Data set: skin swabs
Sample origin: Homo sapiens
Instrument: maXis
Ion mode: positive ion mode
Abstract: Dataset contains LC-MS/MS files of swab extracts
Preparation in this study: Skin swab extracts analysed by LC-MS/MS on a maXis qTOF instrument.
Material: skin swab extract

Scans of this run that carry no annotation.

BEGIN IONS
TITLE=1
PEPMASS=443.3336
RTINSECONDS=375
133.083 6
177.118 6
195.119 7
363.311 73
364.313 14
407.332 9
425.369 5
427.301 6
441.336 8
443.334 100
END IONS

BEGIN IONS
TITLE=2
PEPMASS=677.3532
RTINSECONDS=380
133.086 3
177.109 3
557.404 8
558.415 6
576.416 2
597.399 2
597.453 15
598.468 2
661.442 2
677.351 100
END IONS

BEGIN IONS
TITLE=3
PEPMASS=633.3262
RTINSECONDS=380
89.058 2
133.086 7
247.211 2
291.236 2
371.227 3
513.375 12
514.374 4
553.431 21
554.433 13
633.324 100
END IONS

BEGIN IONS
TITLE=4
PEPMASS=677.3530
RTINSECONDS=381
133.086 6
177.111 7
247.205 6
291.228 5
557.400 10
558.409 4
597.459 20
598.457 7
661.451 4
677.351 100
END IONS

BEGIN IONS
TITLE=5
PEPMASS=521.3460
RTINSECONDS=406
87.045 4
230.110 4
235.137 3
443.335 41
444.328 6
518.369 3
518.839 3
519.330 10
519.842 8
521.343 100
END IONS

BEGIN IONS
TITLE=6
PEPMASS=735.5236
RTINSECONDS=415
89.060 1
131.104 1
176.072 1
193.048 3
355.223 1
370.980 1
641.716 1
731.569 1
733.445 1
735.521 100
END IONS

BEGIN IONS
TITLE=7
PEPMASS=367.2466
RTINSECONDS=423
157.100 40
171.029 47
195.108 56
250.237 61
255.170 30
303.221 50
347.158 29
350.298 50
365.234 39
365.316 100
END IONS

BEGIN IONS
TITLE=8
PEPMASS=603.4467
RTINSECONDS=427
165.086 2
191.130 2
346.297 2
347.160 1
354.250 2
448.733 1
545.242 2
555.349 1
561.401 2
603.443 100
END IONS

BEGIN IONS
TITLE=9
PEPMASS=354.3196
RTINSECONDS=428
111.122 15
118.029 12
147.085 16
148.117 14
184.082 14
295.272 20
313.295 28
331.301 89
332.299 43
354.317 100
END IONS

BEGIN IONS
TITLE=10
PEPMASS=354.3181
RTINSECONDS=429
111.118 16
131.108 16
184.070 21
313.291 41
331.305 95
332.310 26
336.302 19
338.320 15
351.309 20
354.320 100
END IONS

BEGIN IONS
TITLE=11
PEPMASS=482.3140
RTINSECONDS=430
87.081 13
89.059 21
103.072 15
127.152 26
133.089 20
147.101 17
290.220 9
309.240 9
480.349 11
482.317 100
END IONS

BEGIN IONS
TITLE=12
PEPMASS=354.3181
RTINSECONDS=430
97.049 16
99.062 24
101.040 26
131.091 18
147.083 22
295.280 15
313.295 25
331.302 92
349.327 13
354.320 100
END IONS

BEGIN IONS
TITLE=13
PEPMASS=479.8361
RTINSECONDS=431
103.077 100
131.103 86
133.088 79
147.104 87
185.140 58
191.130 97
215.176 67
263.187 87
470.329 59
471.333 79
END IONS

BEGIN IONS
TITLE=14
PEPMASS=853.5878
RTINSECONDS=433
199.172 2
235.136 2
293.208 2
483.013 2
807.998 3
809.007 4
849.632 5
850.510 2
851.582 4
853.584 100
END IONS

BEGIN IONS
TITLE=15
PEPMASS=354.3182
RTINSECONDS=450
77.006 11
121.069 17
125.136 11
129.072 17
254.069 12
313.297 31
331.305 75
332.307 16
352.401 14
354.318 100
END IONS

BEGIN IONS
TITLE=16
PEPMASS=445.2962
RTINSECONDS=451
95.085 22
109.098 25
110.105 19
189.160 14
191.180 43
217.193 35
425.377 100
426.378 34
443.390 58
445.296 37
END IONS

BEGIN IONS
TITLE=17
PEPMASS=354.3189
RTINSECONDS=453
102.036 11
107.052 10
113.077 11
155.089 12
228.120 16
254.295 10
313.289 27
331.302 83
332.306 10
354.319 100
END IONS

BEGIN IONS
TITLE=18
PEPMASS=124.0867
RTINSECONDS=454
123.090 32
124.036 11
124.085 100
END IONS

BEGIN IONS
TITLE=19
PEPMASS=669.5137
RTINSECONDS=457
89.059 23
133.088 29
177.120 21
299.296 22
311.294 21
343.320 33
373.213 22
628.408 22
667.438 85
669.507 100
END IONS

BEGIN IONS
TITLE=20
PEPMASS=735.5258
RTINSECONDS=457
87.081 6
115.073 16
140.069 7
349.785 7
353.964 7
653.874 8
707.492 6
732.467 6
733.502 10
735.515 100
END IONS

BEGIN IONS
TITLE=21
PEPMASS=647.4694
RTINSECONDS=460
99.070 4
132.112 5
161.118 4
236.065 3
238.149 4
243.226 4
300.191 4
584.365 4
586.310 4
647.470 100
END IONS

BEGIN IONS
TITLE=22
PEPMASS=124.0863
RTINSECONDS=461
123.079 11
124.037 10
124.086 100
124.141 10
END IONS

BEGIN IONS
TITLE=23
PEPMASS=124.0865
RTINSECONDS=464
115.962 10
124.086 100
END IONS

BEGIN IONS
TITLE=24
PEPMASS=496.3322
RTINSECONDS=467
101.091 20
145.118 14
147.101 17
178.122 18
189.165 14
281.193 14
335.289 21
480.400 29
494.560 18
496.339 100
END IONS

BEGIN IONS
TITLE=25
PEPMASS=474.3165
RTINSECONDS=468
98.983 72
116.076 56
145.087 58
161.116 92
187.147 59
218.916 67
391.297 64
426.448 67
471.395 100
472.372 88
END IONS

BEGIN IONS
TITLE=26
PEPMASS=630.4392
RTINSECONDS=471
131.106 67
147.105 52
175.133 100
229.217 88
250.192 45
273.190 47
322.756 42
447.280 64
457.902 42
628.843 44
END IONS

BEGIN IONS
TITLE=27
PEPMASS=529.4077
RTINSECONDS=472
133.082 4
133.100 7
177.111 6
206.146 4
228.116 5
253.210 4
313.747 5
330.236 6
389.336 4
529.406 100
END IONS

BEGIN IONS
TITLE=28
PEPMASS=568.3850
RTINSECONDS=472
80.944 13
228.120 14
263.186 12
315.666 12
442.936 12
459.290 11
522.869 13
566.456 13
566.627 40
568.387 100
END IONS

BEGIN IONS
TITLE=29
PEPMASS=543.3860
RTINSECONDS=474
117.092 11
273.258 10
274.248 11
345.939 10
396.164 12
400.173 9
482.380 11
487.291 8
537.384 10
543.385 100
END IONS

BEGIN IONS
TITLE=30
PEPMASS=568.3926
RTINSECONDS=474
133.064 23
133.083 27
231.025 21
243.281 24
282.273 21
300.280 21
420.391 22
565.656 24
566.630 100
568.388 84
END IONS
